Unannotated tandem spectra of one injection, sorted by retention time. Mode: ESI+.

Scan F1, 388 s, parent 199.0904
101.035:7 103.051:12 115.051:5 117.059:8 119.052:5 126.045:40 127.052:100 128.049:90 129.045:27 130.061:11 140.047:5 141.056:6 145.063:14 146.060:22 153.056:34 154.065:84 155.062:98 156.065:12 179.056:5 181.077:55 182.078:9 199.089:8

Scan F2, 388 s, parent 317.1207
94.030:8 95.082:15 99.064:7 103.051:7 105.060:15 107.079:7 108.042:12 109.074:9 111.090:9 133.044:8 134.077:7 137.040:13 138.043:8 224.083:8 288.113:9 298.257:7 299.116:9 299.218:10 300.150:21 301.123:16 315.152:25 317.123:100

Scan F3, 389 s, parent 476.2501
91.046:13 108.066:5 112.024:5 130.042:28 131.041:6 133.073:5 145.055:6 249.114:48 250.116:7 277.122:5 290.144:19 291.139:7 298.160:7 315.169:5 317.126:6 330.118:100 331.124:14 372.996:5 418.162:6 457.238:5 460.212:7 474.203:29

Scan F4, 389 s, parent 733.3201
276.025:4 281.059:5 282.074:5 299.064:10 317.101:5 322.080:10 341.066:5 348.095:4 365.115:4 366.102:7 449.108:5 463.121:12 473.131:5 505.217:6 506.181:100 507.183:84 508.195:32 509.186:6 524.194:34 525.192:10 548.225:6 731.296:5

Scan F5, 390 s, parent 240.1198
107.048:10 108.041:17 113.036:5 115.056:65 116.045:15 117.079:5 121.058:13 124.085:8 127.052:18 128.046:28 129.048:6 130.063:11 140.057:5 141.055:11 145.067:8 150.088:5 153.071:8 154.066:100 155.064:18 168.067:12 169.071:22 181.079:22

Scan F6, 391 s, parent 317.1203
96.078:5 107.058:6 110.046:5 122.073:5 124.076:9 130.063:11 136.076:6 137.048:6 155.000:6 170.081:5 252.199:6 254.099:5 256.145:5 267.714:6 270.117:7 272.134:6 282.185:5 297.169:5 298.146:12 300.118:10 315.144:22 317.122:100

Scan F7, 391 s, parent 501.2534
95.055:6 118.077:8 138.068:25 168.162:6 258.147:7 270.122:6 274.136:6 275.092:6 276.127:6 278.012:5 284.115:6 300.135:6 321.178:9 322.125:6 339.202:27 346.182:100 347.196:7 370.182:7 414.188:8 483.245:27 484.255:7 499.224:13

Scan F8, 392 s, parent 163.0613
91.041:16 92.058:49 95.034:85 96.039:66 106.063:27 108.077:100 109.045:43 113.970:36 114.931:15 115.056:36 117.036:7 118.067:34 119.055:95 120.049:71 121.064:48 122.077:50 123.044:30 129.032:36 130.067:35 136.073:33 148.040:36

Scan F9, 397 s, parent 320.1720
91.047:2 92.039:2 110.034:2 119.034:2 119.082:2 123.068:2 128.039:3 130.062:4 136.064:14 137.045:6 148.055:3 152.092:2 190.961:2 252.107:4 253.099:3 265.105:2 290.156:12 291.158:7 301.152:2 302.179:2 318.164:5 320.168:100

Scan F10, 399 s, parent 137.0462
94.054:40 120.039:28 121.046:37 124.057:100

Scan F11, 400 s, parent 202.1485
86.057:4 88.072:2 96.077:14 98.092:100 99.089:6 106.065:3 107.074:6 112.086:5 114.086:7 122.095:10 124.076:4 140.106:20 141.100:3 158.118:23 159.121:5

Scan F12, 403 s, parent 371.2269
107.045:21 110.040:23 122.093:20 126.087:19 133.093:20 159.055:21 244.117:21 259.207:18 269.120:18 282.159:22 291.219:19 296.206:21 299.088:18 310.164:33 329.029:24 338.134:19 351.128:30 352.200:55 353.133:31 354.134:41 356.094:30 369.161:100

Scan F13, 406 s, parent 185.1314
51.055:25 86.091:46 91.052:45 94.057:7 100.011:31 102.047:41 104.047:27 110.012:18 110.094:37 112.119:87 113.041:45 114.084:100 140.106:61 156.088:35 170.022:22

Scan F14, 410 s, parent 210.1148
91.052:97 92.048:24 95.045:31 97.052:8 105.063:5 106.032:6 107.050:47 108.050:18 109.005:7 114.086:8 115.050:33 119.048:66 121.056:5 133.066:6 136.043:7 137.061:7 138.120:7 140.044:9 150.066:7 151.074:100 152.078:10 164.100:6

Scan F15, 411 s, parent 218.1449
91.043:28 92.053:25 95.054:57 99.051:21 103.050:100 105.051:25 106.073:34 107.057:24 108.052:27 109.079:34 115.053:55 116.060:23 117.064:32 118.061:35 124.067:26 130.066:23 133.067:36 141.064:43 142.071:24 144.046:30 168.079:15 170.088:29

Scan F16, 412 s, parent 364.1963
99.036:6 121.037:8 136.059:23 137.046:5 148.063:7 159.081:5 202.135:5 265.093:5 274.068:5 277.131:7 296.088:12 301.106:5 302.162:61 303.156:8 316.183:6 320.173:100 321.182:12 322.150:6 333.145:5 334.182:12 348.143:5 362.195:26

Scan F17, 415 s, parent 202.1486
86.055:4 87.060:3 88.068:3 96.079:10 98.092:100 99.089:9 106.065:4 107.071:7 110.062:3 112.076:24 114.088:12 122.093:16 123.081:3 124.078:4 125.082:3 140.105:39 141.105:3 158.117:35 159.118:3

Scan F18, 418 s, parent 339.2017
91.047:4 95.055:8 103.062:5 112.017:7 124.076:5 137.043:6 138.068:19 179.069:5 266.140:5 266.902:4 275.190:4 277.173:4 278.128:5 288.104:4 294.103:4 294.210:4 320.139:5 321.183:16 322.195:5 323.134:5 337.113:8 339.197:100

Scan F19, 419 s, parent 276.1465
94.052:13 95.057:8 99.986:12 106.026:13 108.036:11 110.055:11 115.046:11 116.065:14 119.032:24 123.080:10 126.092:8 134.054:12 136.057:19 156.072:9 187.074:9 256.121:11 257.097:8 259.106:10 260.052:13 274.099:22 274.164:22 276.146:100

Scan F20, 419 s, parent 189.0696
89.033:100 90.035:43 96.928:11 103.033:36 106.087:23 107.045:23 107.877:4 114.029:26 115.944:5 116.047:56 117.054:14 120.063:29 128.044:10 131.060:8 136.073:22 138.041:30 144.077:21 172.031:34

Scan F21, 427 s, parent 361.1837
130.062:10 148.088:5 164.073:12 165.025:5 270.148:5 274.045:6 277.159:5 283.107:4 284.127:5 288.144:5 291.034:9 292.138:4 293.071:5 301.132:6 315.167:5 316.152:8 327.112:5 343.157:6 344.186:5 345.195:5 359.161:18 361.179:100

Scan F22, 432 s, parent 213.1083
113.036:3 115.053:100 116.054:11 140.049:19 141.056:4 142.063:2 167.069:4 195.094:7

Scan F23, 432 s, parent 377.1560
94.050:1 107.039:1 216.086:5 217.088:1 313.103:1 317.136:2 334.173:1 345.128:54 346.128:11 360.168:1 362.173:1 375.183:3 377.155:100

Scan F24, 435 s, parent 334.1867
98.056:2 107.049:5 115.049:3 117.063:2 136.060:22 137.048:3 148.065:3 231.815:2 261.109:3 266.129:11 271.134:2 273.114:3 278.126:5 279.129:3 290.159:53 291.159:11 303.124:2 316.200:3 317.133:2 324.747:2 332.148:4 334.183:100

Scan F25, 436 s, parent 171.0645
97.019:24 99.042:34 100.054:32 102.039:31 111.078:26 112.018:34 113.033:20 114.028:33 115.050:36 115.144:10 116.054:36 126.039:100 127.048:22 130.028:22 132.067:14 133.051:43 136.021:30 143.062:36 144.903:10 156.043:29

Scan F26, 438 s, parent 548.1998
110.062:41 120.081:88 261.117:92 262.122:62 268.122:42 283.110:65 284.114:46 285.117:84 286.094:38 287.096:49 288.085:86 291.091:34 291.242:50 304.087:44 310.155:34 322.143:60 333.067:59 334.183:49 400.129:34 502.170:38 531.250:38 546.233:100

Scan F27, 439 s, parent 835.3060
113.025:10 174.913:11 256.063:10 273.070:17 283.143:13 290.099:11 306.116:11 314.082:19 326.184:10 349.031:12 368.126:10 372.056:11 391.206:10 400.110:11 439.076:11 575.202:48 576.194:100 577.195:31 578.201:10 579.202:14 709.313:9 740.347:12

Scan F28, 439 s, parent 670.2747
261.116:95 262.095:42 280.091:100 317.088:45 333.050:44 354.181:33 386.140:34 392.161:83 395.128:38 408.112:64 409.090:32 410.154:76 410.781:40 412.157:72 413.190:61 413.661:66 444.126:38 445.239:34 460.230:44 509.233:33 581.214:50 668.305:44

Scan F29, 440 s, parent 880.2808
271.295:48 316.062:54 333.073:37 335.047:55 349.027:39 361.043:45 363.043:64 367.180:35 397.087:50 398.051:35 509.163:38 575.152:100 576.146:76 577.161:40 621.185:37 622.143:46 622.257:36 623.133:34 627.202:34 640.155:50 652.273:37 716.083:35

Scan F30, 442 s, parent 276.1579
92.019:4 94.034:4 99.041:6 101.062:2 107.099:2 109.054:7 119.033:51 120.036:3 122.056:3 123.057:3 132.096:3 136.059:100 137.052:11 143.076:5 146.082:4 148.069:10 149.068:3 186.145:3 204.123:3 260.137:3 261.115:6 274.148:8

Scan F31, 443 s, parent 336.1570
95.056:2 107.051:14 121.057:2 136.055:4 146.058:2 169.091:2 266.124:8 267.136:2 277.126:2 290.156:14 291.141:3 292.164:1 293.102:2 297.107:2 303.132:2 306.170:1 315.130:3 316.056:1 319.140:3 320.150:1 334.185:22 336.159:100

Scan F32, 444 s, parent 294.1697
98.054:16 103.045:5 105.106:6 107.046:100 108.052:15 109.063:5 110.062:8 112.070:5 114.090:19 119.077:6 120.094:5 121.024:9 124.074:6 130.076:8 137.045:7 145.054:6 158.059:10 163.064:5 250.163:6 276.148:13 278.078:6 292.197:6

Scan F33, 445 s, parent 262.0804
91.049:5 93.062:3 98.044:8 102.044:4 103.053:84 104.052:15 105.063:3 106.061:3 107.048:6 112.071:2 114.053:22 115.058:4 118.061:2 119.070:2 120.079:100 121.076:5 131.059:3 144.080:3

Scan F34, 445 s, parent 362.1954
112.074:17 130.065:24 136.057:19 158.058:16 159.060:21 160.076:17 162.067:19 274.112:16 277.126:20 288.128:25 291.085:17 294.160:17 300.175:33 301.195:15 316.177:19 318.156:20 319.163:36 324.164:18 333.060:31 344.144:16 345.182:21 360.178:100

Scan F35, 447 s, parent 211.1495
94.059:4 96.063:4 97.049:8 98.053:30 99.086:4 108.077:6 109.077:4 110.065:5 112.026:4 113.059:6 114.090:100 115.056:50 125.067:4 127.080:10 137.071:8 138.127:31 140.056:10 153.070:5 154.067:9 155.153:12 183.145:9 211.149:14

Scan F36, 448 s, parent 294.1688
91.052:3 98.060:8 100.070:16 103.051:3 105.058:2 107.050:100 108.055:8 110.057:4 112.074:13 114.091:13 115.047:4 117.064:3 126.089:5 144.097:3 250.140:14 276.172:2 292.113:3

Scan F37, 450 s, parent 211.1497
86.091:9 94.059:8 97.041:16 98.054:63 108.084:7 109.079:9 110.056:12 112.026:15 113.063:6 114.091:100 115.052:25 121.071:4 125.070:7 126.075:7 127.076:6 137.073:12 138.126:43 153.064:26 154.074:26 155.153:23 183.160:6 194.118:6

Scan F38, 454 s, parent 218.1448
86.056:100 91.046:16 92.055:8 95.044:11 96.068:7 97.062:41 98.055:17 104.068:87 105.029:9 107.066:10 109.073:8 112.082:9 113.034:8 119.054:11 123.045:7 125.067:23 126.088:7 130.045:15 135.092:54 142.067:8 147.054:9 153.046:7

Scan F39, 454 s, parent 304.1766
87.062:23 92.045:17 96.075:28 97.060:24 109.066:34 112.079:40 113.078:22 115.076:46 131.069:20 134.053:24 136.062:100 137.080:25 158.112:22 252.075:19 260.089:19 261.140:20 269.154:27 270.146:22 284.113:22 286.178:18 288.129:28 302.098:92

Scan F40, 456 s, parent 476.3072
133.084:16 265.165:8 266.119:6 282.125:5 283.162:8 284.051:4 296.142:6 300.120:6 301.139:5 309.191:6 315.214:6 327.198:9 359.166:4 371.212:7 411.202:5 415.247:12 431.224:11 457.175:5 459.276:100 460.269:14 461.274:9 474.227:11

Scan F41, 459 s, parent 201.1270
86.050:4 95.081:19 98.091:27 99.085:5 100.073:4 102.077:4 103.053:4 106.067:4 108.047:4 109.044:5 110.051:4 111.054:23 112.073:26 113.070:7 114.091:9 115.055:4 119.063:5 122.063:4 123.077:12 140.104:6 141.089:100 142.092:9

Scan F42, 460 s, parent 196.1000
91.050:2 94.024:17 95.053:13 96.040:13 97.022:4 102.044:2 103.053:6 105.038:4 107.052:3 109.077:3 112.039:50 113.062:3 121.070:6 123.056:11 124.038:100 125.041:6 135.056:3 137.079:5 140.034:6 149.111:4 155.081:4

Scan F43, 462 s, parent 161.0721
104.046:11 106.069:43 108.041:76 115.047:57 120.036:34 121.044:33 131.057:58 133.080:100 135.061:40 147.031:37 155.136:13

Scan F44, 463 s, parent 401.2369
95.079:31 96.078:12 98.087:13 108.042:11 111.055:56 112.052:19 126.055:9 137.029:19 141.088:76 277.106:11 286.123:11 323.114:11 328.149:10 338.167:16 349.134:100 350.138:14 367.147:50 368.132:15 382.203:12 383.205:10 384.191:14 399.182:19

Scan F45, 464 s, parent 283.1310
93.062:11 94.060:34 96.042:36 97.071:19 98.054:9 105.034:13 109.008:11 115.044:13 117.062:10 120.087:11 121.061:15 122.050:36 123.088:10 127.032:10 130.063:18 135.054:17 140.044:10 253.093:52 263.147:11 267.109:100 270.072:10 281.184:56

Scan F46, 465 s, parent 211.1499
86.095:3 97.046:6 98.056:100 99.072:6 108.076:3 109.079:4 110.060:4 112.032:6 113.058:4 114.090:20 115.056:3 125.068:5 126.124:3 127.085:8 137.068:9 138.126:28 139.127:4 140.046:4 153.066:4 154.072:15 155.153:10 183.150:4

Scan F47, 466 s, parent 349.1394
96.039:43 106.058:39 109.071:39 121.081:75 127.120:36 128.074:36 141.966:42 273.095:39 277.076:61 300.147:48 303.143:40 306.185:50 311.061:54 315.117:39 317.096:46 329.119:39 330.155:46 331.233:40 332.156:83 334.675:43 341.889:38 347.164:100

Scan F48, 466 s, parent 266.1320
91.051:35 93.060:26 98.061:18 107.049:20 109.021:24 115.073:25 116.051:19 121.042:48 123.080:76 127.051:21 128.051:30 140.061:22 144.036:23 145.064:40 153.080:21 154.064:100 155.068:90 172.075:24 181.085:18 184.993:18 225.840:20 264.112:90

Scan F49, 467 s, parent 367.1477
95.061:17 97.036:17 112.076:16 137.022:78 259.133:16 277.070:43 278.125:17 291.127:17 317.055:15 322.186:18 323.116:17 328.066:30 335.203:16 347.170:26 348.150:24 349.147:95 350.138:39 351.158:32 352.137:20 361.186:16 365.163:100 365.296:20

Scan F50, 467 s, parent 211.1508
97.047:5 98.055:100 99.062:6 108.078:5 109.082:8 110.068:3 112.033:6 113.064:3 114.089:38 115.091:3 125.067:3 126.065:2 126.123:4 127.083:2 137.069:5 138.125:20 139.126:3 153.068:5 154.073:10 155.086:3 155.152:12 183.150:9

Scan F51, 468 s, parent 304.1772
94.039:1 101.056:2 107.078:1 109.056:1 110.066:1 112.073:2 117.059:1 118.060:1 119.031:3 120.072:1 130.074:1 136.064:13 137.050:2 142.065:1 144.077:1 148.072:1 236.110:2 248.120:1 277.160:1 287.112:1 302.143:1 304.175:100

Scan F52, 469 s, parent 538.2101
253.995:14 261.130:11 310.055:43 328.075:39 329.104:20 331.111:12 337.154:13 346.082:12 374.189:10 436.128:12 463.114:13 464.158:18 472.179:11 474.187:50 475.194:10 492.197:27 510.207:33 511.220:12 520.229:12 523.220:11 536.233:25 538.206:100

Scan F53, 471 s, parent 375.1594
107.048:19 108.073:15 118.079:15 139.130:15 151.120:14 152.061:15 158.058:15 164.089:15 261.077:15 286.130:20 306.117:44 311.093:29 312.744:15 313.110:24 336.123:19 339.185:20 355.195:22 356.202:29 358.183:15 359.156:30 360.119:18 373.182:100

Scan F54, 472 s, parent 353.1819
91.052:28 95.048:20 114.069:21 116.041:20 144.073:26 261.091:33 267.064:21 268.094:21 281.064:19 292.057:21 303.118:23 307.193:36 308.107:26 309.095:19 311.086:22 318.151:21 320.159:19 329.082:100 330.083:33 335.152:31 336.157:21 351.180:52

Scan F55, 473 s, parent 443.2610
91.046:23 108.079:28 114.091:29 115.044:40 137.113:31 138.124:41 233.121:28 269.096:24 274.145:46 275.156:42 280.087:25 283.174:37 295.110:33 299.125:24 308.135:35 323.159:36 399.106:29 423.199:33 426.196:45 427.148:36 428.171:24 441.205:100

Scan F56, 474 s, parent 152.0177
93.047:24 97.008:100 99.047:80 109.072:80 110.088:85 121.030:54 138.077:63

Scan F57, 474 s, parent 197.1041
89.031:12 91.048:12 93.058:15 95.040:13 102.025:12 103.050:14 105.065:13 108.041:15 109.051:12 110.041:11 112.050:11 114.040:22 115.058:100 116.060:22 124.033:11 130.064:32 140.044:20 145.064:15 154.063:78 155.076:28 183.084:11 197.107:23

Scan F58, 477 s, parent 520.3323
133.083:16 177.113:6 281.086:7 309.187:8 322.121:6 327.192:9 329.070:10 353.219:8 360.219:6 361.071:7 371.228:5 372.112:6 391.110:6 415.258:7 459.279:12 460.295:6 493.204:8 500.201:6 503.301:100 504.305:31 505.301:7 518.238:14

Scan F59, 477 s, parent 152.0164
93.054:52 94.038:26 95.055:56 96.074:36 96.861:12 97.038:67 102.038:69 108.073:35 109.068:69 124.015:33 134.000:100 135.079:39

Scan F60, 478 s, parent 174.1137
90.914:3 99.005:18 102.042:22 103.049:37 112.019:39 113.024:32 115.035:8 117.065:23 118.059:24 119.038:21 129.045:16 130.064:100 133.096:18

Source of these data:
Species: Bacillus velezensis
Instrument: micrOTOF-Q II
Material: bacterial culture extract
Extract: ethyl acetate
Method: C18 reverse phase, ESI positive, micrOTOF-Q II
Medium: A1 liquid medium
Insecticidal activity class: C
Title: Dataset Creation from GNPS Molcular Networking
